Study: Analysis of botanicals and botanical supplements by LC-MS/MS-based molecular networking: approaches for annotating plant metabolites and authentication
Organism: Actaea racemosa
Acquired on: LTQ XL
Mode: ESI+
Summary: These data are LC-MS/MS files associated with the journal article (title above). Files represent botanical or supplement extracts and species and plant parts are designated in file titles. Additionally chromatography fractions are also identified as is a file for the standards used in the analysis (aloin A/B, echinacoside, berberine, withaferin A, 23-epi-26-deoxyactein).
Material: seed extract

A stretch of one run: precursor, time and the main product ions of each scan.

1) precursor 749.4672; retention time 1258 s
(262.9473 5)
(417.7621 8)
(435.5286 8)
(453.4410 9)
(455.3867 6)
(491.6913 7)
(535.5193 18)
(537.5638 6)
(549.7202 6)
(551.6520 5)
(553.6691 9)
(595.6090 5)
(617.3783 5)
(623.7194 18)
(625.6721 10)
(643.7183 7)
(651.3972 5)
(653.6158 20)
(659.7857 7)
(663.5298 47)
(667.6432 11)
(671.5394 25)
(681.5381 5)
(687.6060 6)
(689.6345 17)
(691.7418 6)
(705.5518 32)
(707.6553 11)
(718.0350 5)
(718.8796 8)
(719.7224 8)
(725.7337 7)
(727.6579 26)
(731.5115 100)
(735.5910 6)
(738.4223 7)

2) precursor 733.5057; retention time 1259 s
(219.0991 3)
(417.4849 4)
(418.4428 7)
(435.4615 14)
(436.4692 16)
(454.5045 10)
(495.4635 6)
(496.5525 6)
(497.5042 7)
(637.6846 3)
(647.5707 4)
(654.6310 3)
(655.6981 10)
(671.4677 6)
(672.8701 47)
(673.6417 100)
(701.6944 4)
(703.5045 3)
(709.7221 3)
(715.5916 19)
(724.9676 3)

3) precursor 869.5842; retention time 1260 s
(551.5167 12)
(627.6047 27)
(647.6658 4)
(665.7130 3)
(685.6212 67)
(693.4230 28)
(707.1862 5)
(725.5275 9)
(745.7623 4)
(765.7032 8)
(767.4713 20)
(783.5630 26)
(789.6685 3)
(793.4980 6)
(809.7202 10)
(811.4462 6)
(825.4793 100)
(851.6927 5)

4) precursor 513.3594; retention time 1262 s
(177.0919 4)
(241.2066 6)
(259.1797 8)
(321.3527 4)
(337.3829 3)
(339.3542 7)
(353.4248 3)
(361.2842 3)
(363.3348 5)
(379.3803 4)
(381.4641 12)
(397.2121 6)
(399.4745 15)
(413.4216 4)
(435.3647 88)
(439.8413 4)
(453.4478 100)
(455.4169 4)
(477.4963 3)
(495.4559 72)

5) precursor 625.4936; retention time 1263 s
(461.5049 3)
(467.3528 4)
(527.4957 100)
(535.6590 5)
(539.5239 3)
(553.4654 3)
(565.5707 15)
(595.6088 3)
(607.5001 6)
(610.5543 4)

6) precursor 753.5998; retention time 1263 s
(535.5132 48)
(589.5886 6)
(649.5923 52)
(667.7095 8)
(693.5667 18)
(709.6295 100)

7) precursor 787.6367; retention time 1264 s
(551.6037 4)
(569.5797 7)
(665.6816 4)
(683.6793 5)
(725.6723 54)
(727.6686 5)
(743.6177 67)
(769.5944 100)

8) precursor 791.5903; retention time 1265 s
(671.5715 3)
(686.7272 5)
(687.6954 3)
(728.5959 56)
(729.6797 30)
(731.5811 11)
(745.8185 8)
(746.7202 100)
(747.6480 51)
(772.6847 68)
(773.6442 38)

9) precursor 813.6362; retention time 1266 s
(509.6541 4)
(709.6379 16)
(725.6568 4)
(727.7400 4)
(753.6181 10)
(769.6439 100)
(791.9201 6)

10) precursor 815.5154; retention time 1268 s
(493.4677 36)
(511.5455 8)
(667.6648 11)
(685.6169 5)
(711.7070 4)
(727.6422 52)
(729.6323 5)
(755.6935 5)
(763.3031 5)
(771.5422 100)
(785.1505 4)
(793.2336 31)
(797.5876 4)

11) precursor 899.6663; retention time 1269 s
(577.6169 7)
(595.5427 3)
(751.7358 20)
(769.7119 4)
(793.7396 3)
(795.6943 13)
(811.6949 75)
(813.6037 3)
(839.6837 11)
(855.7283 100)
(881.8316 3)

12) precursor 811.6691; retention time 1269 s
(507.5943 6)
(585.4897 3)
(625.6276 4)
(627.7311 4)
(643.5768 13)
(667.6529 5)
(685.5854 63)
(707.6222 10)
(709.5818 4)
(723.6955 4)
(725.6436 100)
(741.0009 3)
(751.6552 17)
(753.8516 3)
(759.4694 5)
(767.4498 95)
(782.0270 6)
(782.7217 3)
(789.0288 4)
(789.8953 6)
(793.5933 6)

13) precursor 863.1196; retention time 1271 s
(494.6841 12)
(567.7072 14)
(581.3222 11)
(593.7052 13)
(595.6183 24)
(639.9194 14)
(668.7762 12)
(673.3405 14)
(691.9553 33)
(718.8646 11)
(732.4377 57)
(750.5464 17)
(765.6869 12)
(775.3547 16)
(776.7426 16)
(779.2325 22)
(787.7360 14)
(792.8035 22)
(793.4804 22)
(794.5654 56)
(801.2593 12)
(802.7127 25)
(803.7349 20)
(804.6984 26)
(818.0355 18)
(818.6727 100)
(819.5612 17)
(820.2014 24)
(832.2669 12)
(833.2861 13)
(840.6208 36)
(844.5854 59)
(845.4870 38)
(846.1276 91)
(849.2639 13)
(854.5255 24)

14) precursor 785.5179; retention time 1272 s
(535.4180 7)
(553.6497 6)
(567.5436 8)
(607.6495 5)
(627.5624 10)
(667.6780 20)
(681.5467 23)
(699.5623 3)
(723.6497 9)
(725.5574 100)
(727.5533 14)
(741.5556 39)
(763.1286 4)
(767.7016 55)
(769.9374 3)
(773.8177 4)

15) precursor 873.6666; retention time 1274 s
(509.5311 4)
(536.6793 7)
(551.5416 28)
(569.5038 100)
(725.6561 5)
(751.4843 3)
(767.6860 16)
(769.3516 3)
(785.7250 25)
(787.5826 3)
(795.6752 5)
(797.7053 3)
(811.5178 22)
(813.6907 9)
(829.6014 51)
(837.6697 3)
(855.6894 51)

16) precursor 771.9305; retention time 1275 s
(535.5720 4)
(553.5417 7)
(662.8283 6)
(667.6249 17)
(668.7205 5)
(685.7242 5)
(693.6019 6)
(709.4920 5)
(711.0497 5)
(711.6749 16)
(714.7753 3)
(719.7302 15)
(727.6594 100)
(728.6973 35)
(740.9099 6)
(741.8438 8)
(749.1743 5)
(749.9119 56)
(750.7194 7)
(753.6110 27)
(754.5789 3)

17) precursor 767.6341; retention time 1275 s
(457.5387 16)
(463.4545 9)
(477.2308 9)
(501.6544 14)
(509.5343 11)
(533.5299 11)
(549.6270 20)
(603.6950 15)
(609.3239 9)
(611.4396 7)
(619.4833 25)
(623.3428 8)
(625.6925 18)
(641.7803 18)
(649.6919 8)
(651.6631 11)
(663.5648 10)
(680.7108 13)
(681.5685 28)
(685.8087 16)
(697.4500 9)
(707.5876 92)
(709.1063 30)
(709.7866 9)
(721.4838 21)
(723.6104 90)
(725.5273 11)
(733.2370 10)
(735.7850 19)
(737.9816 100)
(738.9793 24)
(740.8112 10)
(749.6597 64)
(752.8448 34)
(758.5648 28)
(762.5345 16)

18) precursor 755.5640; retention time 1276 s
(519.5626 7)
(537.4785 6)
(651.6749 33)
(669.6608 7)
(695.5701 15)
(711.6317 100)

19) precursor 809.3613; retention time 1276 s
(623.6444 4)
(625.6310 44)
(683.6037 76)
(705.4797 5)
(723.6173 100)
(749.6776 14)
(751.5274 6)
(765.4655 94)
(778.0844 3)
(787.7019 5)

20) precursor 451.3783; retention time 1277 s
(217.0228 5)
(222.1151 14)
(227.2471 4)
(245.2098 3)
(252.1345 28)
(267.3293 3)
(278.3065 6)
(307.2996 4)
(321.2545 4)
(325.3637 6)
(335.2884 5)
(361.3068 4)
(363.3489 5)
(365.3116 5)
(375.3846 4)
(377.3150 17)
(379.4175 8)
(391.4451 6)
(393.3318 8)
(395.2690 3)
(405.4862 10)
(407.3620 3)
(433.4027 100)

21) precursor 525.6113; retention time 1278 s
(367.3040 3)
(464.4078 19)
(465.3943 8)
(477.3810 23)
(478.5187 6)
(481.3049 5)
(482.4131 19)
(492.5458 34)
(493.6027 14)
(495.4882 53)
(496.5333 14)
(507.4116 100)
(508.5269 35)
(509.8226 3)
(510.5679 51)
(511.5121 12)

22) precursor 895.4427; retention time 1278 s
(667.5890 8)
(683.7048 7)
(707.4538 5)
(723.5124 4)
(725.7558 40)
(733.6080 3)
(747.5861 7)
(749.4638 4)
(764.9526 4)
(765.5729 45)
(777.5334 6)
(807.4430 46)
(809.5409 6)
(835.7120 5)
(837.8912 4)
(851.4734 100)
(873.3698 10)
(876.1202 4)
(876.8561 5)
(877.6638 6)

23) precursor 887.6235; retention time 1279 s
(536.5951 4)
(551.6700 22)
(569.6018 47)
(725.6070 7)
(743.6834 9)
(765.6922 3)
(783.6480 7)
(809.6315 3)
(811.6943 7)
(825.6870 30)
(827.6880 3)
(843.6909 67)
(851.6646 5)
(869.5883 100)

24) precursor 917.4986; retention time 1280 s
(612.7182 4)
(733.2552 3)
(749.3898 5)
(773.4039 5)
(787.4586 6)
(795.4456 4)
(813.7106 12)
(829.5843 17)
(831.4719 100)
(848.9506 6)
(851.2817 4)
(857.8933 9)
(859.2379 4)
(859.8747 3)
(866.0005 4)
(873.4709 85)
(874.7079 6)
(895.4406 5)
(899.7726 13)
(905.2407 6)

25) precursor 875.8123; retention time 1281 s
(551.5579 12)
(552.5253 16)
(553.5878 29)
(569.5513 30)
(570.5748 44)
(571.5709 85)
(709.2482 5)
(727.6768 7)
(745.7631 3)
(769.5793 31)
(771.6028 6)
(786.5528 3)
(787.6881 52)
(789.5507 5)
(797.5403 3)
(807.3745 5)
(813.6896 52)
(815.5433 9)
(831.6185 100)
(832.6929 3)
(839.5212 3)
(843.5380 3)
(857.6589 96)

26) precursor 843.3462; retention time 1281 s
(373.2902 5)
(493.5139 19)
(539.6052 24)
(599.5670 5)
(667.6753 9)
(695.6714 8)
(700.8599 4)
(710.3669 6)
(711.5374 14)
(725.5889 5)
(739.7103 23)
(755.6812 33)
(757.5898 12)
(774.7726 4)
(775.7254 11)
(777.1541 5)
(781.9650 4)
(782.6595 4)
(783.7133 20)
(784.8625 5)
(785.5744 4)
(792.5433 4)
(797.3725 6)
(798.9627 23)
(799.7542 100)
(800.7232 6)
(804.3414 5)
(811.6734 6)
(813.3445 6)
(816.5268 8)
(820.4113 5)
(821.4228 11)
(824.4605 4)
(825.7962 38)
(831.5626 7)
(834.3383 11)

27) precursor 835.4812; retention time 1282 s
(491.5364 3)
(573.7158 4)
(599.4216 4)
(623.5560 6)
(651.5162 4)
(691.6688 8)
(705.6182 23)
(709.6707 57)
(721.6859 6)
(731.7349 7)
(747.5870 12)
(749.5858 100)
(760.9864 4)
(761.7507 4)
(767.2932 7)
(769.9945 7)
(770.5976 7)
(772.0480 6)
(773.7151 4)
(775.4102 5)
(776.9333 9)
(777.6537 29)
(782.8419 4)
(789.8047 9)
(791.4357 70)
(792.2753 13)
(803.1226 6)
(804.0236 9)
(805.0180 9)
(808.9633 6)
(813.1143 26)
(813.8345 4)
(817.7577 18)
(820.4496 10)
(823.4090 13)
(829.6807 4)

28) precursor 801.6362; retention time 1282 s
(685.5120 4)
(697.7256 8)
(741.5340 15)
(757.5865 16)
(783.6013 100)

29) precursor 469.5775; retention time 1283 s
(165.0852 3)
(227.1100 3)
(295.3698 4)
(339.3217 6)
(343.2365 5)
(353.3226 3)
(361.3550 5)
(367.3411 4)
(371.3967 6)
(379.4441 9)
(395.3731 4)
(397.3228 16)
(401.0956 10)
(409.4814 4)
(411.0873 8)
(433.3908 34)
(439.7794 4)
(451.4801 100)

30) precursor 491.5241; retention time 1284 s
(166.9752 9)
(219.1927 7)
(227.1708 7)
(249.1753 13)
(308.0584 8)
(313.1099 5)
(339.3835 8)
(347.3596 6)
(357.1946 6)
(359.4092 8)
(363.0807 10)
(370.9512 8)
(372.8133 9)
(375.0870 18)
(377.4261 5)
(383.3834 14)
(389.4662 8)
(399.3349 8)
(403.3585 11)
(413.4413 10)
(419.3662 13)
(422.8813 15)
(429.4641 14)
(431.3824 30)
(433.2332 31)
(445.3914 8)
(446.3896 8)
(447.5088 18)
(448.6508 7)
(457.3604 8)
(459.5162 12)
(461.2021 22)
(468.4226 22)
(473.5418 100)
(474.7193 8)
(476.4583 19)

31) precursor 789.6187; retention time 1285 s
(552.4614 3)
(553.5469 7)
(569.4645 3)
(570.4458 7)
(571.5717 16)
(667.4617 7)
(685.7020 10)
(711.6529 9)
(727.6593 47)
(729.7045 19)
(745.5847 83)
(771.6177 100)

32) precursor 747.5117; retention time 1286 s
(265.2494 3)
(327.3438 3)
(335.2426 3)
(379.4088 10)
(395.4820 3)
(397.4563 11)
(433.2581 9)
(451.5004 12)
(493.4556 8)
(495.5335 4)
(511.5767 12)
(513.6271 3)
(621.5148 19)
(625.7191 4)
(634.0334 4)
(661.6673 30)
(669.6490 3)
(673.7381 9)
(685.7411 3)
(687.6675 11)
(689.7401 5)
(697.5888 4)
(701.7642 4)
(703.4803 11)
(704.9603 3)
(717.6704 5)
(723.5086 11)
(729.1234 11)
(729.7865 100)
(733.4123 4)
(735.2549 12)

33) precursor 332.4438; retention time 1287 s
(118.9203 12)
(212.2566 15)
(214.2419 4)
(240.2258 100)

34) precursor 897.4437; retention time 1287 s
(593.3974 3)
(627.6943 12)
(635.5370 13)
(666.9935 3)
(667.6905 9)
(669.7144 9)
(677.6337 3)
(685.6725 51)
(707.6114 12)
(709.5989 5)
(725.6364 5)
(727.7070 48)
(749.5471 11)
(751.3776 5)
(765.5250 3)
(767.5125 83)
(808.8225 10)
(809.5441 57)
(811.5024 11)
(812.4080 3)
(831.8226 3)
(837.3029 3)
(839.4523 3)
(844.7028 4)
(853.5576 100)
(868.8037 3)
(875.5054 15)
(878.3834 5)
(879.6144 4)
(882.5048 4)

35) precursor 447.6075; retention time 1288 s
(135.1317 4)
(183.0761 4)
(205.2211 8)
(208.0794 4)
(223.1682 7)
(250.1332 4)
(261.0366 4)
(287.2711 6)
(317.2158 10)
(331.2712 13)
(337.3596 6)
(345.1395 5)
(349.4254 8)
(359.2418 64)
(369.2597 16)
(371.2971 54)
(373.3872 20)
(374.0801 14)
(375.3290 9)
(379.2423 16)
(389.4553 38)
(390.7932 12)
(391.7088 7)
(401.3850 13)
(402.8167 20)
(411.6922 13)
(415.5053 43)
(417.4702 8)
(418.3590 10)
(419.1577 8)
(424.2361 10)
(429.3336 100)
(429.9358 28)
(431.1759 15)
(432.4323 5)
(438.0242 15)

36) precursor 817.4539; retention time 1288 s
(305.1602 4)
(381.3862 4)
(417.4579 19)
(435.4697 28)
(495.5829 8)
(567.6450 4)
(699.7654 3)
(705.7636 3)
(713.9745 6)
(731.5502 6)
(739.5557 15)
(741.6736 4)
(749.6394 3)
(755.6224 9)
(757.6081 100)
(758.6790 5)
(759.6341 5)
(773.7285 29)
(783.0846 3)
(785.7451 15)
(798.9682 5)
(799.7372 28)
(802.2130 5)

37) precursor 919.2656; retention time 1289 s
(710.6206 4)
(770.8503 7)
(830.6066 64)
(831.6127 18)
(832.4110 4)
(833.5178 9)
(874.6080 100)
(875.6431 35)
(897.7306 3)
(900.7488 11)
(901.6382 6)

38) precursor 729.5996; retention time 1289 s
(415.4308 5)
(451.4596 5)
(492.8297 3)
(493.5424 11)
(509.5589 6)
(510.6539 16)
(511.5085 29)
(625.5998 12)
(626.6671 3)
(651.6273 9)
(667.7263 25)
(669.5199 52)
(670.5562 25)
(685.5950 100)
(711.6168 54)

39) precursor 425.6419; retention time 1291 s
(188.9535 25)
(215.1453 25)
(215.8756 16)
(216.9953 6)
(221.1270 11)
(257.2987 19)
(259.1187 8)
(269.9785 12)
(272.7765 8)
(288.9020 9)
(296.1692 9)
(305.1432 7)
(312.9695 8)
(321.1861 19)
(327.0258 13)
(331.1994 12)
(332.9162 7)
(337.3768 27)
(341.3349 15)
(349.3870 17)
(351.3044 43)
(353.3961 21)
(357.3569 54)
(362.3020 9)
(364.7740 12)
(367.4160 21)
(368.4313 19)
(369.6649 14)
(381.3903 29)
(382.3384 8)
(389.4398 25)
(393.2079 16)
(395.4577 19)
(407.3996 100)
(408.4089 27)
(410.3358 19)

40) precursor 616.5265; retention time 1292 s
(286.2140 3)
(514.5256 18)
(531.9943 5)
(532.6155 73)
(548.9460 5)
(556.3988 4)
(558.3740 4)
(562.4092 19)
(580.4734 52)
(598.3489 100)
